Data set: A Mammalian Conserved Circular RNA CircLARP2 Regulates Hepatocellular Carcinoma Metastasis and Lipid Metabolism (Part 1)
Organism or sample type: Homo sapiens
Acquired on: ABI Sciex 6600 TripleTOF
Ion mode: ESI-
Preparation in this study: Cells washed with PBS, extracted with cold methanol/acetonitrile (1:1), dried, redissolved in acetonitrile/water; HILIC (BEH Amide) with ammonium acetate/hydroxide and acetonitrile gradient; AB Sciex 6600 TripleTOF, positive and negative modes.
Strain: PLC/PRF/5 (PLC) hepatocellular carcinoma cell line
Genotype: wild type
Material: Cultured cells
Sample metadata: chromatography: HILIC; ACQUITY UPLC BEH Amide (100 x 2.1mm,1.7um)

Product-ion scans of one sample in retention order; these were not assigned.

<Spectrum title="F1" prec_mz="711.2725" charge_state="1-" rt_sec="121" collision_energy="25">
<productMz>112.9850 342.0064 435.1462 606.2490 651.2546</productMz>
<int>39 100 37 50 91</int>
</Spectrum>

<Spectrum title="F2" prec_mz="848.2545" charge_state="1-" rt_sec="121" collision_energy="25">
<productMz>102.0093 112.9848 174.9559 301.9407 546.9286 581.8767 638.7516 680.4386 751.9646</productMz>
<int>40 54 100 66 42 36 38 36 43</int>
</Spectrum>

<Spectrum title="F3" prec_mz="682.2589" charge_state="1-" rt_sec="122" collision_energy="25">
<productMz>112.9850 136.1690 140.9833 159.1023 174.9567 213.9648 213.9860 281.2503 466.5013 478.2943 546.2833 622.2993</productMz>
<int>20 11 11 15 12 20 31 72 13 100 12 33</int>
</Spectrum>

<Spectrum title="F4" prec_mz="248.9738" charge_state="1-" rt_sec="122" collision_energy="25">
<productMz>112.9849 136.9095 180.9120 180.9232 180.9721 248.9739</productMz>
<int>48 1 7 4 1 100</int>
</Spectrum>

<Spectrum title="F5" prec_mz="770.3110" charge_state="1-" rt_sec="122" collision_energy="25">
<productMz>112.9849 131.9473 165.1046 180.9730 248.9631 301.9474 618.8821 649.2587</productMz>
<int>100 5 5 8 5 9 5 6</int>
</Spectrum>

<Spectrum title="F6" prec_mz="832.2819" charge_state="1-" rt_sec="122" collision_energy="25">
<productMz>95.9083 146.9613 174.9561 242.9449 301.9448 313.7562 439.9409 546.1982 679.2192 753.4235</productMz>
<int>6 8 100 40 7 7 8 7 8 8</int>
</Spectrum>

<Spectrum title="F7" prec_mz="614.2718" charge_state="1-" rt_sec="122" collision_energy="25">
<productMz>83.8797 86.0877 89.8911 196.0370 214.8320 214.8547 237.1647 281.2496 318.3502 342.8953 421.3976 478.2943 478.3641 546.2769</productMz>
<int>5 6 7 14 8 15 6 86 7 6 7 100 8 23</int>
</Spectrum>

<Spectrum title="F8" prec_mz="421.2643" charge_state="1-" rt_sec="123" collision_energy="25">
<productMz>115.8380 148.9567 216.9455 284.9341 300.2756 301.9520 421.2654</productMz>
<int>5 9 11 7 7 10 100</int>
</Spectrum>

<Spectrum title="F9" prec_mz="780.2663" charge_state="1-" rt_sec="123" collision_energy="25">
<productMz>112.9854 133.0447 133.9301 174.9565 214.0676 248.1060 645.2839</productMz>
<int>72 31 31 91 100 30 31</int>
</Spectrum>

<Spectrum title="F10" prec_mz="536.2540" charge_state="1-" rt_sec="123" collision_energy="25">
<productMz>155.0906 170.2160 196.0388 217.1389 281.2495 478.2959</productMz>
<int>6 6 26 6 100 60</int>
</Spectrum>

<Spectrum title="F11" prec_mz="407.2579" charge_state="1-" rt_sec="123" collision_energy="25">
<productMz>78.9582 93.0933 110.9846 167.0112 175.1183 179.8005 188.0282 216.0449 239.2379 375.2293 407.2580</productMz>
<int>7 1 15 36 1 1 1 1 13 2 100</int>
</Spectrum>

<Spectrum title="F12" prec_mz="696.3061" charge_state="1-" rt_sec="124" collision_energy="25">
<productMz>82.0654 117.9461 146.9603 174.9559 184.0495 201.2439 213.8868</productMz>
<int>6 5 24 100 6 6 17</int>
</Spectrum>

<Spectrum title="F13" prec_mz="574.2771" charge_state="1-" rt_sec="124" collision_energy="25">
<productMz>93.8568 140.0117 213.7569 213.7785 281.2497 301.9041 506.2887</productMz>
<int>3 4 7 8 100 4 23</int>
</Spectrum>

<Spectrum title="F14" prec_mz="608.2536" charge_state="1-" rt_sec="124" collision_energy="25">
<productMz>112.9850 174.9570 196.0379 223.9631 279.9926 298.0031 401.1795 562.2487</productMz>
<int>19 8 18 11 17 59 7 100</int>
</Spectrum>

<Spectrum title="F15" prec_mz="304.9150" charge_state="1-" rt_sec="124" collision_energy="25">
<productMz>146.9608 174.9559 248.9264 276.9211 304.9157</productMz>
<int>16 100 1 1 3</int>
</Spectrum>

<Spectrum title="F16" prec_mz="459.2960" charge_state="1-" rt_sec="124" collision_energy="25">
<productMz>82.0894 174.9555 355.7481 372.9865 398.7987 459.2956</productMz>
<int>2 3 2 2 3 100</int>
</Spectrum>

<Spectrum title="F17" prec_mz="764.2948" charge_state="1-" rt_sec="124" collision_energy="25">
<productMz>88.0073 137.0273 174.9561 382.2604</productMz>
<int>10 8 100 11</int>
</Spectrum>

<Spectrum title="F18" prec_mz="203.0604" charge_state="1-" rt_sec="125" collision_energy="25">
<productMz>86.0722 97.1000 104.8859 114.9381 118.9658 156.9991 158.9973 161.0129 184.8773 201.0453 203.0601</productMz>
<int>2 2 2 9 8 7 4 100 3 3 24</int>
</Spectrum>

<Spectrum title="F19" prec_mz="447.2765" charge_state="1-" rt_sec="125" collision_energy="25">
<productMz>174.9559 242.9448 304.1626 430.3310</productMz>
<int>100 34 7 6</int>
</Spectrum>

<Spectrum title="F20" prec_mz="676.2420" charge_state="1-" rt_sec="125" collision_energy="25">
<productMz>112.9849 162.1492 174.9560 214.1310 236.9485 270.2525 298.0017 301.9434 304.9376 325.9973 411.2066 562.2478 573.0592 649.6677</productMz>
<int>18 7 17 18 12 8 16 10 11 28 22 100 7 9</int>
</Spectrum>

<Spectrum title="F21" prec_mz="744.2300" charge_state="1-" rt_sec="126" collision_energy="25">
<productMz>101.9271 112.9851 174.9558 234.8416 301.9066 304.9384 308.0477 325.9951 411.2043 562.2488 630.2343</productMz>
<int>24 51 53 24 59 46 28 59 33 100 52</int>
</Spectrum>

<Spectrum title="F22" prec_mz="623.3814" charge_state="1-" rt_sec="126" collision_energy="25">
<productMz>177.9014 217.9633 375.1700 518.2192</productMz>
<int>92 100 92 84</int>
</Spectrum>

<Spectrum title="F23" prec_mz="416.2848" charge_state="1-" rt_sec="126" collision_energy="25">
<productMz>94.0393 148.8231 159.8063 301.9049 336.6714 397.4059 405.9997 416.2854</productMz>
<int>5 5 5 6 5 6 6 100</int>
</Spectrum>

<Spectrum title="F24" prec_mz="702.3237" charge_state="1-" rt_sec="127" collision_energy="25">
<productMz>76.9454 112.9848 114.0630 301.9069 304.9151 572.1933</productMz>
<int>9 100 8 18 12 11</int>
</Spectrum>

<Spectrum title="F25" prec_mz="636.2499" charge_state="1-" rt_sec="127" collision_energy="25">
<productMz>119.9464 196.0381 264.0253 281.2494 298.0020 301.9037 325.9988 349.2371 411.2086 558.3666 562.2510 636.2504</productMz>
<int>24 84 30 62 41 44 74 34 38 27 74 100</int>
</Spectrum>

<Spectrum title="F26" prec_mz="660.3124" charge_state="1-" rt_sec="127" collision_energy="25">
<productMz>112.9850 115.9197 213.8568 421.1736</productMz>
<int>100 8 27 9</int>
</Spectrum>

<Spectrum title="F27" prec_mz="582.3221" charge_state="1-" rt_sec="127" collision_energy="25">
<productMz>102.9558 152.1879 174.9561 242.9437 357.2820</productMz>
<int>16 10 32 19 100</int>
</Spectrum>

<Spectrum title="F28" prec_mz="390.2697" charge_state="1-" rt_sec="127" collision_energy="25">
<productMz>126.1266 128.8636 137.1442 174.9563 191.9459 390.2698</productMz>
<int>3 3 3 4 4 100</int>
</Spectrum>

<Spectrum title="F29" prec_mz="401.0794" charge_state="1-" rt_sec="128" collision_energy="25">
<productMz>112.9851 160.9198 174.9563 313.0992 331.1093 357.0909</productMz>
<int>65 18 23 48 100 71</int>
</Spectrum>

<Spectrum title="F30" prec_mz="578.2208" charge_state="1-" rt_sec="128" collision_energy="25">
<productMz>273.2905 285.9799 329.9770 534.2282 550.2228 578.2165</productMz>
<int>45 91 40 95 46 100</int>
</Spectrum>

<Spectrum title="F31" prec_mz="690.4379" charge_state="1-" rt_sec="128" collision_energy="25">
<productMz>83.9316 112.9849 125.0967 201.1138 214.1235 281.2491 318.0339 408.7433 437.4125 560.7611 581.4409 598.0287 690.4366</productMz>
<int>8 19 28 31 26 100 9 10 9 9 9 10 22</int>
</Spectrum>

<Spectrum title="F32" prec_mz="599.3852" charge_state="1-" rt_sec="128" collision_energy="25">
<productMz>109.8479 151.8220 152.9954 168.0431 241.0124 283.2648 315.0501 419.2602 539.3640</productMz>
<int>10 9 81 11 48 100 46 17 63</int>
</Spectrum>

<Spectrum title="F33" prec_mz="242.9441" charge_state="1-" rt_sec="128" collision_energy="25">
<productMz>146.9608 148.9562 174.9559</productMz>
<int>27 2 100</int>
</Spectrum>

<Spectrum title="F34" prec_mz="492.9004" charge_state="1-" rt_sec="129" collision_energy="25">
<productMz>92.0756 98.1185 170.1133 174.9558 278.9167 288.9380 465.2523</productMz>
<int>24 29 28 43 34 100 36</int>
</Spectrum>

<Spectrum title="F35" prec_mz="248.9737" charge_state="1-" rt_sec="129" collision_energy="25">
<productMz>77.0776 88.8777 112.9849 115.9200 136.9096 136.9321 137.1194 154.9731 180.9120 180.9238 180.9735 198.9237 248.9739</productMz>
<int>1 1 56 1 2 1 1 1 11 5 2 1 100</int>
</Spectrum>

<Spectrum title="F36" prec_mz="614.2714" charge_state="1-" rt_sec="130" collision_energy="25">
<productMz>196.0389 215.9867 281.2490 331.3759 478.2973 531.7039 546.2762 550.3461</productMz>
<int>15 22 78 10 100 11 33 10</int>
</Spectrum>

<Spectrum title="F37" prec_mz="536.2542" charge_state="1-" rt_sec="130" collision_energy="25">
<productMz>112.9849 122.0033 243.9635 281.2498 390.4294 436.2880 476.3250 478.2970 536.2502</productMz>
<int>16 15 14 100 15 18 23 61 40</int>
</Spectrum>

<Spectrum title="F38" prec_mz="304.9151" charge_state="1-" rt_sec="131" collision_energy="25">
<productMz>146.9607 158.9782 174.9559 248.9242 304.9147</productMz>
<int>17 1 100 1 4</int>
</Spectrum>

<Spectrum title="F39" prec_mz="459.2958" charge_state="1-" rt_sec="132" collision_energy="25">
<productMz>174.9555 207.1790 254.9191 275.2699 314.8777 459.2958</productMz>
<int>1 1 1 1 1 100</int>
</Spectrum>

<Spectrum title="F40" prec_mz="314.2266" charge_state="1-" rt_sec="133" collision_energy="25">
<productMz>178.9494 253.7338 275.3190 293.6862</productMz>
<int>100 40 42 38</int>
</Spectrum>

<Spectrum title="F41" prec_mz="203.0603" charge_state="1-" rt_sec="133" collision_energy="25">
<productMz>99.9248 114.9379 118.9657 156.9991 158.9973 161.0129 175.0654 184.8761 184.9505 201.0448 203.0603</productMz>
<int>2 8 8 10 5 100 2 2 2 2 26</int>
</Spectrum>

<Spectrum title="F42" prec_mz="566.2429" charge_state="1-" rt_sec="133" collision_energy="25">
<productMz>164.9267 223.9644 224.0689 278.9159 279.9927 281.2495 294.8875 304.9178 445.3926 506.3271 520.2380 566.2424</productMz>
<int>27 32 6 5 7 100 5 4 5 70 86 10</int>
</Spectrum>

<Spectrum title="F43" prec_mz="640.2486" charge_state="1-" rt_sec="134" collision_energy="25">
<productMz>112.9845 196.0376 216.1165 216.1369 290.2303 292.9077 337.3467 375.2337 419.4464 436.2848 446.7906 504.2623 516.1135 594.1754</productMz>
<int>10 4 5 5 4 3 4 6 3 100 4 19 4 7</int>
</Spectrum>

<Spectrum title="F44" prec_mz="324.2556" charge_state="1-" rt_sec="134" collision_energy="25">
<productMz>114.8664 159.0650 174.9562 189.0080 229.2899 322.7270</productMz>
<int>41 41 100 74 42 53</int>
</Spectrum>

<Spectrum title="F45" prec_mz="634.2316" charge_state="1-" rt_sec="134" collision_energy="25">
<productMz>75.0721 112.9852 113.1156 164.9268 171.1019 174.9559 214.9097 214.9299 223.9647 255.2360 278.9167 304.9153 370.8162 375.2350 505.1883 520.2375 566.2380 588.2272</productMz>
<int>4 15 4 10 8 7 5 9 12 4 5 5 4 5 5 100 8 15</int>
</Spectrum>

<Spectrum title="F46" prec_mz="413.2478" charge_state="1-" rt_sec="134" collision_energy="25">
<productMz>174.9572 233.2881 237.1762 274.2319 276.9207 301.9042</productMz>
<int>100 49 47 58 62 57</int>
</Spectrum>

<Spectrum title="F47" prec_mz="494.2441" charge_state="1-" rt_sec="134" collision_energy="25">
<productMz>78.9581 162.9074 174.9552 196.0378 224.0696 269.2495 436.2845 494.2426</productMz>
<int>4 4 4 15 9 100 91 21</int>
</Spectrum>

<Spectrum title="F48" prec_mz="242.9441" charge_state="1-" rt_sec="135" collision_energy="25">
<productMz>146.9607 174.9559</productMz>
<int>26 100</int>
</Spectrum>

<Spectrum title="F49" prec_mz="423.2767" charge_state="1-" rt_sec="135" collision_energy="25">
<productMz>153.1887 174.9553 189.1011 218.9833 224.8283 249.8092 273.0815 297.1878 301.9451 308.8911</productMz>
<int>27 34 22 100 21 22 22 25 40 24</int>
</Spectrum>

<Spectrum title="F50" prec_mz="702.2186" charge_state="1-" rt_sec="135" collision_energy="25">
<productMz>85.0631 112.9849 174.9561 190.0039 215.9206 366.2291 520.2380 588.2249 656.4296</productMz>
<int>7 23 13 22 12 7 100 47 18</int>
</Spectrum>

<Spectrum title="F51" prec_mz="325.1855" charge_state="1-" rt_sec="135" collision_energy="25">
<productMz>104.9527 108.9231 111.9498 126.9036 144.9426 146.9605 161.1214 174.9556 178.9476 188.9492 189.0084 214.8994 279.8576 296.8694 325.1845</productMz>
<int>2 3 2 2 4 5 2 7 3 5 14 5 3 3 100</int>
</Spectrum>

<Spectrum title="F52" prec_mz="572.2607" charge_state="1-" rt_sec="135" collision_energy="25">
<productMz>84.8914 112.9849 174.9558 196.0381 216.9435 307.2657 318.7050 436.2846 504.2605</productMz>
<int>1 2 2 6 2 5 2 100 16</int>
</Spectrum>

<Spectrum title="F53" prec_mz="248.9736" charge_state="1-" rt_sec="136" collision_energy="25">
<productMz>112.9849 136.9098 136.9320 180.9119 180.9234 180.9730 198.9239 217.2661 248.9740</productMz>
<int>100 3 2 16 9 3 2 1 85</int>
</Spectrum>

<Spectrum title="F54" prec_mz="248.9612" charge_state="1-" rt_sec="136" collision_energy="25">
<productMz>112.9849 136.9091 136.9313 180.9121 180.9237 180.9728 198.9241</productMz>
<int>100 2 2 16 9 4 2</int>
</Spectrum>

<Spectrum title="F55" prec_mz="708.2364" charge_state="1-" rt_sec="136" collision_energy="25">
<productMz>79.0806 103.9091 112.9850 213.8133 213.8344 270.1611 375.2257 417.1042 436.2849 504.2707</productMz>
<int>5 6 26 16 8 6 6 5 100 35</int>
</Spectrum>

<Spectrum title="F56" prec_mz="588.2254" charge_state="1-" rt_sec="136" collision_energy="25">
<productMz>81.9678 112.9854 164.9267 190.0031 223.9653 279.9911 304.7163 304.9181 375.2336 436.2873 449.7495 520.2381</productMz>
<int>4 6 24 13 22 9 4 9 9 14 5 100</int>
</Spectrum>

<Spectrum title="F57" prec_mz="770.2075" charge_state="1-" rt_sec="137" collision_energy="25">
<productMz>112.9851 170.0773 174.9571 190.0038 215.0270 300.1472 424.1035 520.2403 588.2277 595.7111</productMz>
<int>37 17 30 18 31 17 21 100 72 18</int>
</Spectrum>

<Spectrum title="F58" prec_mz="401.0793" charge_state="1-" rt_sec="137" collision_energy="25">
<productMz>112.9847 141.9384 180.9728 248.9049 264.9394 301.9086 307.0250 313.0997 331.1088 357.0892</productMz>
<int>89 14 15 20 20 15 15 42 100 62</int>
</Spectrum>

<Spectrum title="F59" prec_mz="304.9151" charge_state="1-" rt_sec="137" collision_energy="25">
<productMz>146.9607 158.9783 174.9558 248.9239 276.9202 304.9153</productMz>
<int>16 1 100 1 1 4</int>
</Spectrum>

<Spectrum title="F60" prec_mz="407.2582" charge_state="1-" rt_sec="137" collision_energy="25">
<productMz>78.9581 110.9844 158.9269 167.0113 174.9565 214.0056 239.2382 363.2912 375.2312 407.2581</productMz>
<int>8 19 2 36 2 4 14 2 3 100</int>
</Spectrum>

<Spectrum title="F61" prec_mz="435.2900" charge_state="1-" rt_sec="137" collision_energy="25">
<productMz>78.9580 91.0609 109.9926 110.9849 134.8817 174.9556 196.0365 214.7489 304.9159 395.8778 403.2655 435.2896</productMz>
<int>6 2 2 10 2 15 2 4 11 2 6 100</int>
</Spectrum>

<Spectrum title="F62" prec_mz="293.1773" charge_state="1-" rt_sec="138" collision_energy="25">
<productMz>89.0237 143.0612 148.9579 157.0117 159.8455 174.9552 213.8598 220.1476 221.1555 224.9377 236.1054 293.1802</productMz>
<int>38 12 11 42 11 14 39 19 77 12 100 61</int>
</Spectrum>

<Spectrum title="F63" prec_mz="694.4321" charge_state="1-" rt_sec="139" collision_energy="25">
<productMz>112.9853 171.1023 185.1208 215.1552 255.2333 300.9726 327.7853 634.4078</productMz>
<int>11 100 7 21 59 8 8 49</int>
</Spectrum>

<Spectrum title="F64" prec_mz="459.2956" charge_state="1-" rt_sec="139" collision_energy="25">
<productMz>174.9559 187.8738 254.9204 301.9048 424.1610 459.2953</productMz>
<int>5 2 3 3 2 100</int>
</Spectrum>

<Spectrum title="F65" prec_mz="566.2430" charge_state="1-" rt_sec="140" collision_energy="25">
<productMz>75.0057 104.8689 112.9852 164.9265 201.2456 215.0900 223.9641 279.9896 281.2491 294.8877 304.9145 342.9302 436.2878 506.3288 520.2389 566.2443</productMz>
<int>7 7 7 31 8 10 31 9 81 15 8 7 8 61 100 17</int>
</Spectrum>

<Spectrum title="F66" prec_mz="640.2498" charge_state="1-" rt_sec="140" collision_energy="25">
<productMz>112.9849 179.1999 266.8743 293.1926 436.2847 479.3591 504.2677</productMz>
<int>12 8 9 10 100 9 23</int>
</Spectrum>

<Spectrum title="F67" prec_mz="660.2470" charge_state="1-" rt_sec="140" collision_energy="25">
<productMz>112.9855 164.9272 174.9556 214.8925 214.9108 223.9645 281.2491 304.9151 388.8815 466.2365 546.2540 614.2466</productMz>
<int>16 15 20 14 18 17 21 14 12 12 100 16</int>
</Spectrum>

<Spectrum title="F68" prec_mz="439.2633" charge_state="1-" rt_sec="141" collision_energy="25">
<productMz>148.8160 166.9230 174.9567 348.1853</productMz>
<int>100 97 91 88</int>
</Spectrum>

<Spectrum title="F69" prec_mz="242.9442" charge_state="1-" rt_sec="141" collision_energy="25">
<productMz>146.9607 148.9561 174.9559</productMz>
<int>25 1 100</int>
</Spectrum>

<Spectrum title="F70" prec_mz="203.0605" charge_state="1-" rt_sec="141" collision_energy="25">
<productMz>80.0168 99.9239 114.9379 115.9200 116.9283 118.9653 153.0034 156.9990 158.9974 161.0129 175.0648 201.0446 203.0603</productMz>
<int>2 2 8 2 2 8 1 6 4 100 2 2 24</int>
</Spectrum>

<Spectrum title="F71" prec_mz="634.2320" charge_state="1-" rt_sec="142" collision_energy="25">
<productMz>112.9846 138.9822 169.0342 171.1024 174.9560 213.8142 255.2342 270.2403 286.8686 294.8895 304.9158 520.2362 585.6816 588.2242 617.7854</productMz>
<int>9 6 6 100 9 18 38 6 7 6 11 24 6 7 8</int>
</Spectrum>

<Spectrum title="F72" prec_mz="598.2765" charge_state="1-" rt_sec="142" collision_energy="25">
<productMz>174.9574 181.7999 186.9940 196.0388 217.9622 242.9450 249.0746 462.3008 530.2786</productMz>
<int>7 6 6 7 8 7 7 100 13</int>
</Spectrum>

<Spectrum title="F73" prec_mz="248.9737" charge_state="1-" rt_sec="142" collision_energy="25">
<productMz>112.9849 136.9090 136.9328 180.9119 180.9229 180.9728 248.9739</productMz>
<int>81 2 2 12 8 3 100</int>
</Spectrum>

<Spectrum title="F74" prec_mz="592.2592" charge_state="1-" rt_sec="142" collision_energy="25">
<productMz>164.9263 174.9555 213.8909 213.9120 222.7838 223.9648 304.9145 336.1884 445.8738 468.4515 539.7452 546.2537</productMz>
<int>33 17 20 29 9 32 11 10 11 10 10 100</int>
</Spectrum>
